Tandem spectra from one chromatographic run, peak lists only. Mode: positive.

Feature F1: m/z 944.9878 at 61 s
#peak_mz, I(rel)
82.9440, 57
189.0654, 49
289.9144, 50
353.2677, 53
402.7397, 67
496.7850, 51
546.5983, 39
548.6079, 46
598.6599, 49
610.5130, 63
648.6212, 37
653.6940, 100
682.6169, 56
734.4112, 41
756.6322, 44
760.8321, 69
761.4792, 50
782.1003, 47
782.4562, 44
784.4426, 37
796.4365, 44
944.9884, 74

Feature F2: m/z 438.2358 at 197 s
#peak_mz, I(rel)
115.0815, 40
141.0680, 43
149.1128, 24
156.8748, 32
208.0321, 24
220.0864, 45
225.1523, 56
249.0732, 42
250.1033, 40
284.2192, 31
292.9146, 28
293.8952, 30
307.8874, 27
330.1030, 48
343.9594, 34
347.1447, 37
351.1340, 34
361.0295, 26
370.9821, 25
414.1659, 31
428.0887, 37
438.2407, 100

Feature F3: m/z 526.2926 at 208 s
#peak_mz, I(rel)
85.8846, 28
123.0565, 25
157.1290, 23
173.9558, 26
180.1211, 23
204.0659, 20
212.8655, 22
242.1603, 25
256.1442, 23
259.0060, 28
277.0729, 22
302.9025, 31
307.0476, 22
310.9929, 24
315.0375, 24
338.2689, 22
345.0592, 21
379.0009, 21
463.7724, 22
505.7273, 21
510.7286, 32
526.2903, 100

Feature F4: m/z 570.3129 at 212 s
#peak_mz, I(rel)
87.9883, 35
129.1029, 30
157.0866, 39
235.0975, 27
243.0427, 25
256.1251, 26
270.1872, 25
299.0640, 31
337.1010, 34
402.9239, 29
404.0460, 25
414.9757, 27
417.0720, 36
426.1047, 33
430.0490, 35
439.1663, 27
451.1617, 34
479.0554, 26
489.9419, 31
526.3964, 25
546.5853, 31
570.3193, 100

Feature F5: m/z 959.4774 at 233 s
#peak_mz, I(rel)
135.0147, 11
155.9054, 11
180.0785, 15
183.1430, 12
204.0887, 12
229.1584, 10
279.1416, 12
286.1768, 100
288.1846, 11
321.1287, 22
416.1105, 10
551.2150, 10
640.2153, 11
646.9226, 10
662.0011, 10
669.4485, 13
684.9211, 10
686.3994, 15
713.1863, 10
769.2076, 13
773.0000, 12
917.8853, 15

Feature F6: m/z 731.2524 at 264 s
#peak_mz, I(rel)
106.0652, 70
123.0432, 16
160.0433, 21
177.1109, 14
191.0800, 28
200.0347, 21
217.9624, 20
223.1091, 15
224.1037, 24
232.0611, 18
249.0919, 32
333.0864, 100
365.1108, 25
382.1418, 19
395.1683, 15
421.1456, 16
445.1981, 15
522.2214, 18
535.8605, 14
540.2086, 20
582.2275, 15
659.0016, 14

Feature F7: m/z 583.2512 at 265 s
#peak_mz, I(rel)
120.0792, 12
121.1061, 14
172.1097, 10
199.1126, 10
216.1321, 9
246.1456, 9
269.0742, 9
279.1682, 9
296.1867, 9
303.1190, 100
303.1933, 9
304.1257, 23
321.1285, 9
327.2274, 9
373.2066, 9
380.2210, 10
382.0800, 9
402.8323, 10
404.9417, 10
411.2344, 10
511.3354, 9
557.2944, 9

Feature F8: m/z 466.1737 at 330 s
#peak_mz, I(rel)
83.0479, 14
83.0619, 7
110.0934, 7
137.1038, 6
159.0761, 9
163.0172, 16
169.0331, 6
181.0222, 10
231.1216, 7
248.1237, 6
261.0801, 6
278.9756, 6
306.0417, 7
322.8549, 6
337.0237, 71
337.0743, 7
338.0248, 9
392.9941, 6
393.0844, 100
394.0894, 27
449.1493, 6
450.1573, 6

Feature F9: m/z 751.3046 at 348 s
#peak_mz, I(rel)
119.0888, 14
120.9771, 12
135.0039, 16
136.0770, 25
184.0743, 24
213.1614, 15
215.1338, 14
247.1071, 12
292.9115, 14
293.1429, 14
304.1702, 12
337.1039, 36
338.1114, 23
361.2798, 12
363.3036, 14
437.1937, 100
438.1958, 31
441.1976, 15
475.8412, 14
538.9346, 13
544.8115, 13
576.1476, 18

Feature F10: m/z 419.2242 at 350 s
#peak_mz, I(rel)
91.0520, 7
120.1039, 5
122.0550, 6
133.0674, 7
134.8851, 5
135.0813, 6
158.9380, 7
189.0300, 100
190.0302, 6
219.1083, 5
229.1430, 5
241.0630, 7
244.9552, 6
245.0916, 78
262.9235, 6
289.1366, 5
301.2126, 6
303.2136, 5
310.2708, 6
326.9825, 5
363.2197, 5
402.0461, 6

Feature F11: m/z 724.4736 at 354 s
#peak_mz, I(rel)
97.0998, 2
110.0727, 2
155.0709, 3
215.2650, 2
299.0193, 2
310.2689, 5
339.3300, 2
343.0423, 2
361.6912, 2
386.2646, 2
406.0945, 2
410.9401, 2
437.1932, 100
437.2583, 5
437.3000, 4
438.1961, 31
439.1983, 13
504.0567, 2
531.9977, 2
542.5726, 2
666.4783, 3
681.4760, 2

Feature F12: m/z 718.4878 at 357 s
#peak_mz, I(rel)
96.9197, 3
110.0683, 3
147.0736, 4
177.0819, 4
184.0719, 16
191.0691, 4
215.9947, 4
225.9497, 4
256.2660, 5
257.2589, 6
273.0901, 3
282.2422, 4
282.9173, 4
288.2814, 3
304.2838, 100
305.2870, 20
306.2867, 5
310.8702, 3
378.2736, 3
417.2222, 3
437.1948, 21
438.2058, 4

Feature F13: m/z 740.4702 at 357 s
#peak_mz, I(rel)
120.0779, 7
142.9063, 6
143.0560, 10
144.0618, 18
183.0301, 7
184.0750, 11
185.9869, 7
186.1171, 7
210.0585, 6
268.1293, 8
283.2852, 7
322.9406, 6
324.1671, 7
326.2679, 18
327.2714, 11
381.0780, 9
437.1908, 100
437.2592, 10
438.1915, 40
453.1880, 7
492.3826, 7
666.9099, 6

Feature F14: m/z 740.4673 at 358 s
#peak_mz, I(rel)
104.0465, 14
135.0034, 16
144.0565, 16
161.0631, 13
184.0722, 32
211.1174, 19
216.1439, 15
275.1275, 15
282.2347, 15
298.2225, 14
326.2249, 13
326.2657, 38
383.0561, 13
394.9593, 14
402.2142, 19
413.1516, 16
437.1901, 100
437.2482, 21
438.1913, 51
439.1964, 20
505.0304, 14
506.8234, 14

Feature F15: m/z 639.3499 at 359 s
#peak_mz, I(rel)
157.0468, 7
225.1467, 7
226.0335, 8
226.0992, 7
228.1334, 9
239.1106, 7
338.2690, 6
342.0491, 8
353.0967, 6
362.9211, 6
430.2349, 7
437.1935, 100
438.1926, 36
438.2547, 9
439.1982, 11
439.2349, 9
440.2212, 6
440.2545, 6
458.9902, 9
475.6592, 6
497.1407, 8
562.7280, 7

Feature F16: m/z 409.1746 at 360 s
#peak_mz, I(rel)
98.9816, 12
124.0399, 7
133.1044, 9
172.8277, 6
174.8722, 4
175.0326, 6
176.0176, 4
185.0908, 7
201.0642, 9
213.0852, 8
221.1143, 9
226.1501, 7
234.9362, 6
278.0734, 10
285.1858, 6
292.9797, 7
332.1438, 7
377.1883, 4
384.2594, 5
386.0384, 6
407.2294, 7
409.1718, 100

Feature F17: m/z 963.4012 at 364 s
#peak_mz, I(rel)
122.0551, 11
171.1122, 12
175.0849, 15
201.1203, 13
213.1584, 13
228.0762, 13
252.9218, 12
347.1893, 12
385.2376, 12
409.2773, 18
412.9573, 12
413.0139, 12
417.1774, 12
437.1890, 100
437.2727, 13
438.1918, 12
470.0004, 12
492.0031, 11
511.1165, 12
545.7442, 12
549.1954, 39
723.1211, 21

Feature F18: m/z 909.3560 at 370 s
#peak_mz, I(rel)
135.0816, 4
149.0353, 4
184.0779, 4
237.0799, 4
299.9826, 4
405.3618, 4
415.2067, 4
433.9993, 5
437.1933, 100
438.1961, 24
438.2670, 5
439.1962, 7
491.1196, 4
493.3095, 4
495.1499, 23
496.1429, 7
497.1466, 7
499.1538, 9
523.3080, 5
537.2238, 4
602.1243, 4
734.0518, 4

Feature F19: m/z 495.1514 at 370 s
#peak_mz, I(rel)
80.9468, 12
83.8737, 11
84.0814, 12
86.8916, 9
124.9914, 7
142.1374, 11
176.0676, 9
184.0806, 9
186.1496, 10
193.0610, 8
195.0382, 9
261.0609, 12
271.7121, 8
303.1259, 17
373.1144, 7
437.1904, 100
437.2605, 13
438.1979, 27
439.2104, 8
442.0414, 10
457.7473, 8
489.1898, 9

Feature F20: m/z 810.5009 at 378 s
#peak_mz, I(rel)
116.8798, 5
177.1083, 6
183.2022, 4
184.0737, 14
207.9949, 6
215.1366, 5
244.8745, 5
252.9503, 5
279.7695, 4
281.9717, 5
316.3192, 100
317.3232, 10
397.9592, 5
400.2388, 6
415.2348, 5
437.1966, 11
454.7789, 5
479.1770, 4
517.1714, 11
540.3196, 4
735.4361, 5
743.3931, 5

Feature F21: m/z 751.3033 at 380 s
#peak_mz, I(rel)
81.0880, 6
123.0807, 7
135.0076, 7
136.0768, 6
153.0860, 5
184.0743, 10
233.1871, 7
234.2021, 5
247.1662, 5
270.9784, 5
332.9552, 5
336.2181, 9
337.1030, 44
337.2353, 6
338.1065, 15
338.3051, 6
340.1211, 5
437.1911, 100
437.2737, 6
438.1916, 28
438.2595, 8
454.1727, 5

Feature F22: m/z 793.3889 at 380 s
#peak_mz, I(rel)
124.9957, 18
147.1169, 12
184.0740, 76
185.0824, 15
187.1407, 10
221.0253, 16
230.9824, 11
251.1450, 11
265.2496, 16
311.1399, 11
368.6654, 16
377.1760, 11
378.1849, 12
379.1811, 12
381.2757, 11
427.5007, 15
437.1899, 100
438.1961, 52
495.1873, 16
567.7606, 16
586.2783, 13
605.5355, 30

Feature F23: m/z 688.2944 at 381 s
#peak_mz, I(rel)
133.0834, 5
134.0161, 5
138.1274, 5
139.1362, 5
146.0794, 5
158.0871, 6
184.0739, 5
189.1283, 5
209.1258, 5
250.9275, 6
272.2939, 23
272.9353, 5
273.2970, 11
278.1873, 6
409.8240, 5
437.1923, 100
437.3679, 5
438.2007, 13
438.2666, 5
439.1934, 7
631.2274, 5
683.3704, 5

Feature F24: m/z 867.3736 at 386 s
#peak_mz, I(rel)
135.0102, 5
143.8753, 4
219.1854, 5
254.2392, 5
267.2775, 5
274.1032, 4
310.9828, 4
336.1229, 5
408.9966, 5
411.7148, 5
416.2205, 5
437.1912, 13
438.1954, 5
450.3815, 5
451.2030, 15
453.1657, 100
454.1701, 28
455.1670, 9
455.2551, 5
456.1859, 5
526.2596, 5
803.0502, 5

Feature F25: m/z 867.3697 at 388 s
#peak_mz, I(rel)
121.0952, 9
133.0607, 11
159.9275, 10
184.0797, 15
249.1205, 11
269.1492, 11
337.1000, 10
389.1966, 9
395.1845, 9
408.3130, 9
410.8637, 9
437.1926, 35
438.2059, 13
451.2049, 42
451.5124, 10
452.2076, 18
452.8566, 9
453.1660, 100
454.1676, 60
498.1695, 11
605.5443, 10
709.0886, 11

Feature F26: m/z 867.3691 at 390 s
#peak_mz, I(rel)
143.1225, 9
155.0872, 8
177.1188, 7
184.0719, 7
216.1027, 8
254.1214, 7
296.1557, 7
299.0638, 7
393.1645, 7
394.2283, 7
398.3637, 8
437.1916, 39
437.2338, 9
451.2095, 82
451.2600, 7
451.2980, 9
452.2099, 50
453.1658, 100
454.1679, 28
455.1602, 14
456.1704, 10
507.1406, 7

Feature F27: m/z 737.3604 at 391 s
#peak_mz, I(rel)
119.1016, 7
144.0586, 6
184.0706, 14
273.1127, 6
275.9486, 5
287.3444, 6
307.8209, 5
321.1828, 6
323.1577, 100
323.8625, 8
324.1612, 37
341.2033, 7
383.3744, 5
391.7689, 5
437.0436, 5
437.1941, 36
438.1986, 7
439.2073, 8
442.1368, 5
484.1983, 6
618.3134, 9
624.3190, 5

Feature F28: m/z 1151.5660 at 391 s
#peak_mz, I(rel)
142.1727, 6
270.2457, 6
286.9806, 7
318.7634, 6
323.1555, 100
324.1588, 12
437.1922, 21
438.2413, 7
439.0657, 5
440.2828, 5
455.1728, 5
554.8839, 7
730.7581, 5
731.3386, 5
732.3397, 7
734.3414, 6
737.2284, 6
737.3664, 32
738.3635, 26
739.3684, 7
739.5923, 5
871.2345, 5

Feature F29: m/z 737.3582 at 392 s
#peak_mz, I(rel)
131.0798, 9
184.0708, 26
188.0719, 9
235.0881, 7
271.0862, 7
320.2203, 9
320.2625, 7
321.1517, 8
321.2422, 9
323.1573, 100
323.1927, 16
324.1586, 17
325.1628, 15
326.1814, 7
326.2244, 7
420.2156, 8
437.1930, 48
438.6702, 9
460.2040, 7
462.3387, 8
629.0518, 8
733.5014, 8

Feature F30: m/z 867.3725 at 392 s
#peak_mz, I(rel)
119.0855, 8
130.0599, 9
184.0708, 10
204.0798, 9
247.1411, 7
278.1523, 10
282.1551, 7
333.9897, 9
405.3172, 7
412.7712, 7
437.1870, 18
438.1924, 10
451.1469, 19
451.2078, 100
452.1557, 8
452.2107, 30
453.1650, 85
454.1689, 21
455.1613, 15
456.2253, 7
605.5502, 8
739.8358, 8

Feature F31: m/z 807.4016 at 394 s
#peak_mz, I(rel)
109.1068, 8
119.0909, 9
135.0053, 8
167.9183, 8
173.0580, 8
184.0725, 8
203.1807, 9
241.1192, 8
272.1217, 8
346.1344, 9
391.1847, 25
391.2465, 13
392.1888, 10
393.1625, 8
393.2023, 46
394.2112, 11
399.2451, 9
437.1933, 100
437.2494, 9
438.1958, 37
443.2498, 9
492.9956, 8

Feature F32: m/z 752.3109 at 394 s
#peak_mz, I(rel)
184.0718, 15
186.0723, 7
188.9727, 8
195.9636, 6
221.7470, 7
268.9631, 6
283.2148, 7
289.7252, 6
317.8486, 6
324.7614, 8
337.1037, 94
337.2311, 8
338.0237, 7
338.1060, 30
339.0039, 6
341.1522, 10
373.0526, 7
382.1574, 7
391.1832, 6
437.1922, 100
438.1910, 27
712.6124, 8

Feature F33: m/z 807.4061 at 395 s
#peak_mz, I(rel)
84.0795, 5
120.0800, 5
136.0745, 5
173.0601, 5
184.0722, 7
241.1199, 6
243.1324, 7
290.9209, 5
304.1422, 5
363.2805, 5
379.2018, 6
389.2040, 6
391.1787, 6
391.2343, 5
393.2013, 29
394.2063, 17
437.1907, 100
438.1960, 18
439.1911, 7
620.6047, 6
626.5268, 7
749.5422, 5

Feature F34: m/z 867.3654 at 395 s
#peak_mz, I(rel)
82.0612, 10
139.0753, 10
249.2175, 9
323.1548, 11
371.1468, 9
412.2627, 10
413.0339, 10
437.1958, 49
438.1928, 13
439.1993, 10
451.2071, 71
451.2853, 11
452.2186, 12
453.1657, 100
453.2414, 17
454.1712, 39
455.1552, 17
455.2282, 9
455.9368, 10
595.0860, 9
604.5457, 10
751.3055, 10

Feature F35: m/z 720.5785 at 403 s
#peak_mz, I(rel)
63.9493, 8
101.0690, 8
121.1039, 8
164.0079, 8
165.0968, 10
184.0731, 100
185.0759, 24
185.1149, 8
187.1082, 10
218.1180, 8
254.2641, 11
255.0921, 8
266.1408, 8
357.1535, 8
371.1561, 10
437.1956, 22
438.1975, 11
492.2899, 8
513.0989, 8
542.4888, 13
576.1187, 8
666.4718, 15

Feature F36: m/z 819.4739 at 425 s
#peak_mz, I(rel)
86.0960, 6
125.0023, 7
184.0731, 100
185.0738, 9
274.1091, 8
359.0732, 7
364.9379, 7
365.1372, 7
398.1976, 7
419.1855, 30
420.1858, 11
421.2303, 71
422.2340, 20
424.2422, 9
542.5071, 7
556.0599, 6
629.4307, 9
635.5300, 7
668.7327, 6
759.5314, 7
766.6558, 7
814.8252, 7

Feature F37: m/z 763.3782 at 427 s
#peak_mz, I(rel)
86.0977, 9
161.8080, 8
182.0739, 7
184.0734, 57
185.0770, 10
186.0801, 7
199.0002, 8
264.2650, 9
274.0909, 12
276.0314, 8
293.2481, 7
365.1378, 22
366.1385, 8
419.1832, 100
419.2326, 7
419.2442, 12
420.1855, 49
421.2322, 54
422.2315, 9
422.3015, 7
437.1956, 10
726.5507, 12

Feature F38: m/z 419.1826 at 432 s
#peak_mz, I(rel)
104.1032, 7
105.0343, 6
109.1027, 6
119.0864, 8
120.0975, 9
133.0648, 11
135.0008, 8
156.9895, 6
161.0958, 6
181.0695, 6
184.0643, 6
187.0648, 6
216.9760, 6
264.2753, 6
285.1086, 14
286.1095, 8
302.1798, 8
344.1883, 6
361.2036, 6
362.2547, 6
387.1598, 8
419.1813, 100

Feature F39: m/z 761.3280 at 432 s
#peak_mz, I(rel)
98.9835, 6
109.9766, 6
124.9990, 5
135.0107, 5
184.0731, 70
185.0764, 7
186.0791, 5
205.1322, 5
208.1068, 6
236.1075, 6
257.1474, 5
274.0963, 5
361.1620, 5
365.1365, 26
366.1385, 11
367.0453, 6
419.1831, 100
420.1841, 38
421.1873, 14
577.5181, 7
666.5045, 7
727.5471, 8

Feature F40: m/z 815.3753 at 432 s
#peak_mz, I(rel)
119.0849, 16
129.0532, 9
135.0039, 9
164.9870, 8
177.1163, 8
184.0733, 100
184.1056, 15
185.0780, 12
194.0234, 8
207.9980, 29
208.1039, 9
365.1318, 18
398.2001, 10
419.1810, 65
420.1830, 9
421.1802, 8
421.2336, 15
544.4743, 10
631.5517, 11
664.2380, 8
759.5293, 13
812.6138, 8

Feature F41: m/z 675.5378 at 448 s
#peak_mz, I(rel)
86.0966, 8
135.0053, 7
136.0815, 6
162.0534, 7
177.1109, 7
184.0726, 100
185.0785, 18
189.0356, 8
195.1214, 10
249.1141, 7
270.9687, 7
277.1059, 7
279.1614, 9
337.1216, 6
342.0451, 6
360.1426, 8
365.1852, 8
386.1824, 7
431.2329, 7
493.1635, 7
543.5035, 6
561.8884, 6

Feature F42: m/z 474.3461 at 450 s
#peak_mz, I(rel)
119.0822, 11
120.0843, 10
162.0989, 9
195.1046, 8
198.8628, 8
199.0927, 8
207.0641, 9
212.1234, 8
224.0977, 8
225.1464, 8
237.1684, 9
242.1322, 8
303.1375, 10
304.1629, 9
304.3016, 8
305.1482, 9
305.2039, 8
326.1456, 12
357.2434, 8
432.3521, 10
466.1810, 9
474.3465, 100

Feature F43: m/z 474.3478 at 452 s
#peak_mz, I(rel)
104.0444, 20
105.0668, 23
133.0561, 26
140.0688, 24
162.0459, 23
187.1136, 20
190.1606, 20
191.1378, 25
195.0909, 26
241.0540, 30
254.0201, 20
295.1884, 20
301.1371, 23
326.2607, 27
331.2166, 24
332.2340, 28
348.2681, 27
373.1526, 28
382.1148, 22
411.3068, 30
467.3624, 20
474.3466, 100

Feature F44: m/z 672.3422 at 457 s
#peak_mz, I(rel)
125.0002, 8
127.0646, 5
138.0599, 11
181.0255, 13
184.0736, 100
185.0731, 5
283.1091, 6
313.1183, 7
331.1300, 7
340.1787, 5
369.1830, 26
370.1872, 6
462.1600, 4
487.1291, 6
543.1893, 26
544.1927, 9
599.2532, 38
600.2523, 17
605.4265, 5
655.3141, 62
656.3162, 13
657.3259, 11

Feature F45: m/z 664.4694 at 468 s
#peak_mz, I(rel)
124.9982, 8
133.1021, 11
161.0985, 13
177.1059, 8
184.0780, 8
224.0177, 9
267.1669, 9
313.1600, 10
337.1163, 9
351.2763, 9
358.0449, 10
358.2330, 10
377.3351, 8
398.1304, 9
416.2001, 8
418.2628, 9
464.2953, 9
465.8600, 8
551.3134, 8
627.2894, 8
661.4446, 8
664.4666, 100

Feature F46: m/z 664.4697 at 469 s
#peak_mz, I(rel)
124.9981, 25
129.0894, 17
133.0837, 19
135.0032, 16
144.0637, 26
176.0598, 16
186.0792, 18
243.2785, 20
293.9809, 17
299.1024, 21
307.0095, 23
317.0097, 19
330.0132, 18
377.2539, 17
391.0226, 19
447.0630, 17
463.1821, 20
479.3038, 17
483.3905, 20
546.1815, 19
632.4680, 24
664.4648, 100

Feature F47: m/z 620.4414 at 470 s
#peak_mz, I(rel)
89.0582, 9
98.0679, 9
104.0728, 8
104.1087, 12
134.0885, 11
140.0618, 8
146.9820, 9
184.0859, 10
189.1642, 8
219.9156, 7
269.1752, 11
304.9715, 7
339.0371, 10
339.2831, 10
344.8783, 7
417.7503, 10
422.1581, 12
515.3213, 9
534.4167, 7
559.3234, 7
618.4775, 11
620.4385, 100

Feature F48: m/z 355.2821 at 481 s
#peak_mz, I(rel)
86.1005, 9
98.9857, 9
119.0478, 9
123.0810, 10
125.0027, 10
134.0672, 6
165.0997, 8
173.0684, 8
184.0725, 17
184.1052, 9
200.1297, 10
200.1494, 9
216.0361, 6
250.1763, 9
264.2583, 7
282.2896, 7
291.8209, 6
293.3613, 6
296.1496, 10
335.1507, 11
340.3421, 9
355.2809, 100

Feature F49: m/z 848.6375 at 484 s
#peak_mz, I(rel)
108.0586, 14
117.0969, 14
138.0597, 14
146.9842, 23
159.1236, 16
177.1120, 15
184.0727, 100
265.1718, 16
316.1319, 14
564.4166, 14
661.7394, 14
666.4730, 20
669.4837, 15
683.4971, 16
709.5034, 18
711.2808, 15
769.5927, 20
786.5588, 16
791.5671, 15
794.5844, 21
845.6057, 23
848.6308, 26

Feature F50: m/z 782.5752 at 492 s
#peak_mz, I(rel)
86.0959, 6
147.1145, 5
184.0732, 100
185.0763, 10
308.2993, 6
361.2626, 6
363.2920, 8
363.4171, 5
389.2989, 10
390.3117, 8
392.3031, 8
420.3225, 5
545.2753, 6
639.5626, 7
725.5112, 7
725.5635, 8
726.5453, 6
769.4939, 6
780.5546, 10
780.5892, 10
780.6447, 6
782.5708, 19

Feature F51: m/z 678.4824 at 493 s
#peak_mz, I(rel)
45.9286, 5
70.0778, 5
80.9306, 5
86.0947, 5
89.0600, 5
116.8755, 6
117.1034, 5
119.0909, 5
124.9980, 9
150.0830, 5
168.0317, 5
177.1056, 9
184.0735, 100
185.0711, 10
186.0736, 6
327.3279, 5
337.1016, 4
365.1206, 5
405.1895, 6
533.5208, 5
676.3500, 5
678.4805, 43

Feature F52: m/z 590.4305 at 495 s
#peak_mz, I(rel)
102.0668, 8
135.0932, 12
174.1342, 11
198.0816, 8
207.1730, 13
228.1243, 11
240.7425, 10
264.2633, 9
284.1458, 10
288.8971, 8
293.1735, 8
340.8992, 10
358.7898, 9
373.2296, 9
374.2404, 9
400.2430, 9
450.4485, 8
508.3012, 10
565.2772, 11
583.3897, 9
588.5552, 10
590.4286, 100

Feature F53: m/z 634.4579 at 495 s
#peak_mz, I(rel)
87.0455, 19
102.0547, 20
134.0325, 11
140.0595, 18
143.0109, 12
173.1335, 13
184.0698, 12
184.0968, 15
274.1029, 15
289.9624, 13
335.1246, 13
374.2942, 12
377.1804, 12
416.2362, 13
416.2646, 13
453.1528, 16
468.9067, 11
579.0715, 13
620.3527, 11
631.7180, 12
632.1577, 15
634.4586, 100

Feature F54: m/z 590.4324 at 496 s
#peak_mz, I(rel)
89.0563, 6
104.1064, 9
133.0905, 8
165.0458, 6
184.0728, 6
206.1272, 6
263.0948, 6
339.1873, 6
342.8436, 6
359.1137, 7
373.3219, 6
379.1133, 9
393.2072, 6
495.3073, 7
532.1722, 7
542.2626, 6
555.4751, 5
562.3743, 5
578.6747, 7
579.1339, 6
588.7842, 7
590.4312, 100

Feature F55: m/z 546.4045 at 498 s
#peak_mz, I(rel)
98.0265, 7
119.0822, 7
131.0822, 7
217.0154, 6
239.2384, 7
296.1590, 8
297.8755, 7
299.0534, 6
301.0161, 6
333.8264, 7
401.1140, 6
404.3374, 7
463.4039, 6
466.8380, 7
471.2725, 6
486.2655, 6
496.8652, 7
497.6543, 6
511.3124, 7
523.9671, 8
535.0277, 8
546.4031, 100

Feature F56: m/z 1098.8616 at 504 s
#peak_mz, I(rel)
184.0719, 6
249.1108, 4
338.2686, 5
709.5114, 8
710.5253, 6
723.5378, 7
725.5532, 10
726.5593, 8
727.6128, 5
742.5847, 5
743.5755, 4
746.5850, 4
766.5648, 13
767.5770, 8
768.4801, 5
768.5861, 100
768.7222, 5
769.5865, 55
770.5985, 15
771.5828, 4
794.5757, 5
844.6024, 8

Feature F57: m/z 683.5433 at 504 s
#peak_mz, I(rel)
133.0858, 8
139.0190, 8
157.0840, 8
185.1148, 7
197.8856, 7
203.0135, 8
209.0512, 9
278.1392, 11
301.1576, 8
334.7823, 10
338.1187, 9
353.2646, 100
354.2677, 33
355.2718, 12
369.0243, 7
408.3004, 7
422.1619, 9
501.3775, 7
538.3574, 8
625.3679, 7
630.1045, 7
680.3683, 9

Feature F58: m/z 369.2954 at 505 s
#peak_mz, I(rel)
109.0965, 10
113.0962, 15
122.9550, 6
148.1483, 9
213.1062, 11
227.2244, 12
227.2483, 6
248.0203, 11
264.2860, 13
367.2014, 12
369.2973, 100

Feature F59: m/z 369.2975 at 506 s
#peak_mz, I(rel)
76.0632, 7
90.0533, 13
107.0856, 9
112.0460, 10
117.0734, 10
145.0986, 10
148.0371, 11
154.9463, 13
163.1131, 13
178.8960, 5
186.8881, 8
198.9668, 5
226.0992, 8
255.0891, 11
257.3133, 8
268.1425, 10
324.3248, 8
352.4246, 11
369.2978, 100

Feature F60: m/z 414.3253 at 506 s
#peak_mz, I(rel)
123.1161, 11
128.8862, 10
135.0817, 11
145.1010, 11
156.9945, 11
165.0866, 10
176.0571, 14
184.0698, 13
200.1181, 13
216.9776, 10
252.0944, 11
280.1789, 12
292.2315, 13
313.2020, 9
334.1792, 10
337.1767, 13
338.8871, 12
388.8124, 14
389.7419, 11
409.8409, 10
412.7799, 13
414.3238, 100

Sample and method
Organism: Homo sapiens
Mass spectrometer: maXis
Preparation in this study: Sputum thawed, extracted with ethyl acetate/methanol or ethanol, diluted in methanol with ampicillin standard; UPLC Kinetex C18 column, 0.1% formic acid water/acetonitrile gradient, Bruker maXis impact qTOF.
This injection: method: C18 reversed-phase, positive ESI, maXis qTOF; material: mouth rinse
Study: Cross Sectional CF Sputum Samples
Keywords: cystic fibrosis, sputum
